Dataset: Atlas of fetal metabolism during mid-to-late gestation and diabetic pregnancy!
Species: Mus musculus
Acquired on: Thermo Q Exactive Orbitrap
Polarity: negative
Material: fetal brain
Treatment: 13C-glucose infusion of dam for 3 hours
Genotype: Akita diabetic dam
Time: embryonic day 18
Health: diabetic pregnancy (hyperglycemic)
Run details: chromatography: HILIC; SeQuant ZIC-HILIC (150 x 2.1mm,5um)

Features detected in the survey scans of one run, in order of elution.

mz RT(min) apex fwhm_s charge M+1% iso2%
438.8640 16.41 5.5e4 20 - - -
478.8568 16.41 3.6e4 24 - - -
346.8876 16.41 3.5e4 17 - - -
320.9026 16.41 2.6e4 20 - - -
524.8291 16.41 2.5e4 14 - - -
313.9018 16.41 2.4e4 24 - - -
331.8931 16.41 2.3e4 14 - - -
432.8576 16.41 2.3e4 17 - - -
458.8266 16.41 2.2e4 34 - - -
184.9514 16.41 2.0e4 56 - - -
450.8406 16.47 8.4e4 17 - - -
495.8339 16.47 7.8e4 21 - - -
397.8580 16.47 7.8e4 24 - - -
515.8300 16.47 7.7e4 21 - - -
373.8845 16.47 6.3e4 21 - - -
505.8334 16.47 5.7e4 20 - - -
548.8152 16.47 5.7e4 21 - - -
366.8844 16.47 5.0e4 24 - - -
556.8042 16.47 5.0e4 17 - - -
470.8354 16.47 4.9e4 21 - - -
568.8117 16.47 4.6e4 13 - - -
384.8752 16.47 4.2e4 17 - - -
386.8799 16.47 4.1e4 17 - - -
523.8179 16.47 4.0e4 24 - - -
576.7998 16.47 4.0e4 17 - - -
333.8977 16.47 3.4e4 17 - - -
440.8850 16.47 3.3e4 27 - - -
485.8373 16.47 3.0e4 13 - - -
101.9795 16.47 3.0e4 44 - - -
143.9143 16.47 2.7e4 59 - - -
472.8485 16.47 2.4e4 17 - - -
359.8909 16.47 1.9e4 24 - - -
546.8235 16.52 2.1e5 24 - - -
685.7721 16.52 1.8e5 17 - - -
484.8496 16.52 1.4e5 27 - - -
654.7858 16.52 1.2e5 17 - - -
183.0272 16.52 1.2e5 51 - - -
738.7546 16.52 1.2e5 17 - - -
453.8490 16.52 1.0e5 20 - - -
378.8852 16.52 9.3e4 27 - - -
401.3688 16.52 8.3e4 20 - - -
526.8262 16.52 8.2e4 17 - - -
314.8992 16.52 8.2e4 20 - - -
368.3829 16.52 7.7e4 20 2 59 -
802.7395 16.52 7.6e4 14 - - -
348.3867 16.52 7.5e4 20 - - -
707.7663 16.52 7.1e4 14 - - -
601.8017 16.52 7.0e4 20 - - -
908.7049 16.52 6.7e4 20 - - -
643.7944 16.52 5.3e4 14 - - -
590.8136 16.52 5.1e4 17 - - -
666.2790 16.52 5.0e4 17 - - -
760.7491 16.52 4.8e4 17 - - -
356.9030 16.52 4.5e4 31 - - -
399.8696 16.52 4.3e4 24 - - -
419.8660 16.52 4.3e4 21 - - -
652.7888 16.52 4.1e4 20 - - -
558.8146 16.52 4.1e4 10 - - -
538.8194 16.52 4.0e4 17 - - -
185.0261 16.52 3.6e4 150 - - -
452.8513 16.52 3.6e4 21 - - -
749.7600 16.52 3.6e4 17 - - -
580.3111 16.52 3.6e4 14 2 96 -
813.7303 16.52 3.5e4 20 - - -
560.3148 16.52 3.2e4 17 - - -
145.0194 16.52 2.7e4 21 - - -
591.8016 16.52 2.4e4 14 - - -
513.8205 16.52 2.3e4 17 - - -
95.0037 16.52 2.2e4 91 - - -
665.7773 16.58 2.3e5 17 - - -
579.8086 16.58 2.1e5 17 1 17 -
632.7902 16.58 1.4e5 17 - - -
771.7410 16.58 1.0e5 17 - - -
791.7374 16.58 7.5e4 14 - - -
696.7743 16.58 6.4e4 17 - - -
844.7215 16.58 5.5e4 14 - - -
877.7053 16.58 4.7e4 14 - - -
613.2966 16.58 4.2e4 14 - - -
852.7104 16.58 4.1e4 14 - - -
343.8958 16.58 3.7e4 24 - - -
732.0910 16.58 3.5e4 14 - - -
295.4046 16.58 3.2e4 17 - - -
758.7495 16.58 2.8e4 17 - - -
704.7628 16.58 2.7e4 17 - - -
100.9913 16.58 2.6e4 21 - - -
100.9572 16.64 2.0e5 17 - - -
100.9948 16.64 1.7e5 17 - - -
101.0105 16.64 1.5e5 24 - - -
100.9725 16.64 1.4e5 27 - - -
620.7819 16.64 1.1e5 14 - - -
693.7596 16.64 1.1e5 17 1 28 -
673.7638 16.64 1.1e5 17 - - -
200.9564 16.64 1.0e5 73 - - -
122.9510 16.64 1.0e5 21 - - -
122.9804 16.64 1.0e5 14 - - -
726.7462 16.64 1.0e5 14 - - -
134.9842 16.64 9.8e4 51 - - -
567.7998 16.64 9.3e4 17 - - -
277.9241 16.64 9.2e4 34 - - -
100.9801 16.64 8.4e4 20 - - -
587.7954 16.64 7.7e4 17 1 27 -
268.9239 16.64 6.9e4 31 - - -
746.7438 16.64 6.8e4 14 - - -
662.7712 16.64 6.4e4 24 - - -
640.7769 16.64 6.3e4 17 - - -
832.7119 16.64 6.1e4 10 - - -
147.9615 16.64 5.8e4 21 - - -
160.9635 16.64 5.5e4 31 - - -
779.7280 16.64 5.4e4 17 - - -
187.9542 16.64 4.9e4 21 - - -
188.9667 16.64 4.7e4 27 - - -
246.9418 16.64 4.4e4 24 - - -
715.7518 16.64 4.3e4 17 - - -
188.9086 16.64 3.9e4 17 - - -
768.7358 16.64 3.8e4 17 - - -
140.9325 16.64 3.7e4 14 - - -
253.9266 16.64 3.3e4 27 - - -
184.9940 16.64 3.3e4 27 - - -
166.9798 16.64 3.0e4 17 - - -
144.9278 16.64 3.0e4 27 - - -
99.0049 16.64 2.8e4 27 - - -
144.9932 16.64 2.8e4 21 - - -
293.9192 16.64 2.8e4 20 - - -
144.9540 16.64 2.5e4 52 - - -
184.9392 16.64 2.4e4 17 - - -
164.9539 16.64 2.4e4 555 - - -
651.7792 16.64 2.4e4 20 - - -
140.9580 16.64 2.3e4 17 - - -
114.9567 16.64 1.7e4 48 - - -
840.6972 16.69 2.0e5 17 - - -
628.7691 16.69 2.0e5 14 - - -
456.8334 16.69 2.0e5 17 - - -
96.9868 16.69 1.7e5 24 - - -
522.8048 16.69 1.6e5 17 - - -
734.7329 16.69 1.4e5 10 - - -
562.7972 16.69 1.1e5 14 - - -
100.0002 16.69 1.0e5 31 - - -
946.6611 16.69 9.8e4 14 - - -
182.9915 16.69 9.4e4 62 - - -
182.9546 16.69 7.4e4 239 - - -
670.7580 16.69 6.9e4 10 - - -
461.8361 16.69 6.3e4 14 - - -
237.9315 16.69 6.1e4 31 - - -
124.0003 16.69 5.7e4 31 - - -
143.0312 16.69 4.5e4 24 - - -
165.9722 16.69 3.8e4 24 - - -
81.9896 16.69 3.0e4 24 - - -
142.9810 16.69 2.8e4 17 - - -
807.7170 16.69 2.4e4 14 - - -
228.8934 16.69 2.4e4 27 - - -
100.9958 16.75 1.7e5 27 - - -
101.0119 16.75 1.3e5 31 - - -
363.8591 16.75 1.2e5 14 - - -
644.7426 16.75 1.1e5 14 - - -
122.9819 16.75 9.7e4 21 - - -
500.8239 16.75 9.2e4 14 - - -
123.0034 16.75 7.5e4 21 - - -
122.9524 16.75 7.5e4 17 - - -
82.9733 16.75 6.3e4 34 - - -
394.8589 16.75 6.3e4 14 - - -
328.8873 16.75 5.4e4 14 - - -
312.8746 16.75 4.8e4 14 - - -
178.9743 16.75 4.5e4 38 - - -
100.9702 16.75 4.2e4 34 - - -
100.9716 16.75 4.2e4 17 - - -
100.9888 16.75 3.8e4 24 - - -
122.9625 16.75 3.7e4 14 - - -
293.8982 16.75 3.1e4 14 - - -
84.9893 16.75 2.5e4 31 - - -
167.0150 16.75 2.2e4 14 - - -
145.0217 16.75 1.9e4 17 - - -
100.9574 16.81 1.6e5 14 - - -
538.7786 16.81 1.5e5 14 - - -
472.8070 16.81 1.2e5 14 - - -
246.9032 16.81 1.1e5 20 - - -
204.9444 16.81 3.9e4 17 - - -
372.8770 16.81 3.9e4 17 - - -
253.9055 16.81 3.8e4 14 - - -
184.9864 16.81 3.5e4 62 - - -
220.1460 16.81 1.7e4 51 - - -
222.9229 16.87 1.6e5 20 - - -
178.9328 16.87 1.2e5 20 - - -
182.8971 16.87 1.1e5 48 - - -
187.9332 16.87 1.1e5 20 - - -
388.8511 16.87 9.1e4 14 - - -
426.8068 16.87 9.0e4 14 - - -
138.8966 16.87 8.9e4 27 - - -
328.8484 16.87 7.8e4 14 - - -
266.9133 16.87 6.2e4 20 - - -
384.8151 16.87 5.6e4 14 - - -
182.8646 16.87 4.3e4 27 - - -
306.8669 16.87 4.2e4 17 - - -
184.8932 16.87 3.7e4 96 - - -
156.9071 16.87 3.5e4 55 - - -
282.9026 16.87 2.3e4 14 - - -
94.9546 16.87 2.2e4 131 - - -
161.9562 16.92 1.8e5 27 - - -
404.8249 16.92 1.8e5 24 - - -
442.7811 16.92 1.5e5 38 - - -
244.9311 16.92 1.3e5 27 - - -
